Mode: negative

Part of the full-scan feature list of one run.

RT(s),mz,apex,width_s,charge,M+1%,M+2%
1658,813.213,2.3e3,10,-,-,-
1658,966.330,2.2e3,18,1,45,-
1658,904.350,1.9e3,14,-,-,-
1658,807.122,1.1e3,36,-,-,-
1658,645.240,1.1e3,18,-,-,-
1658,1265.988,1.1e3,20,-,-,-
1660,609.094,1.5e3,31,-,-,-
1660,1319.665,1.4e3,20,-,-,-
1662,311.114,3.0e3,20,-,-,-
1664,609.172,2.6e3,29,-,-,-
1664,807.098,1.5e3,29,-,-,-
1664,965.095,1.4e3,42,-,-,-
1666,152.288,1.7e3,26,-,-,-
1666,355.104,1.6e3,24,-,-,-
1666,967.091,1.1e3,12,-,-,-
1666,1223.549,1.0e3,8,-,-,-
1666,641.175,9.8e2,12,-,-,-
1668,698.217,1.4e3,118,-,-,-
1668,609.206,1.1e3,29,-,-,-
1668,1011.305,1.0e3,48,-,-,-
1670,417.177,1.1e4,20,1,24,-
1670,713.112,4.1e3,46,-,-,-
1670,786.116,2.9e3,42,-,-,-
1670,851.101,2.8e3,50,1,40,-
1670,653.112,1.7e3,26,-,-,-
1670,740.109,1.6e3,40,-,-,-
1670,776.053,1.0e3,22,-,-,-
1672,958.261,1.2e4,46,1,48,23
1672,791.130,1.2e4,46,1,37,-
1672,899.105,3.9e3,46,-,-,-
1672,898.110,3.4e3,44,-,-,-
1672,707.114,2.1e3,34,1,42,-
1672,485.165,1.9e3,14,-,-,-
1672,327.578,1.7e3,26,-,-,-
1672,859.119,1.7e3,40,-,-,-
1672,759.061,1.5e3,20,-,-,-
1672,290.944,1.3e3,38,-,-,-
1672,990.285,1.2e3,21,-,-,-
1672,1050.300,1.2e3,39,-,-,-
1672,669.102,1.1e3,17,-,-,-
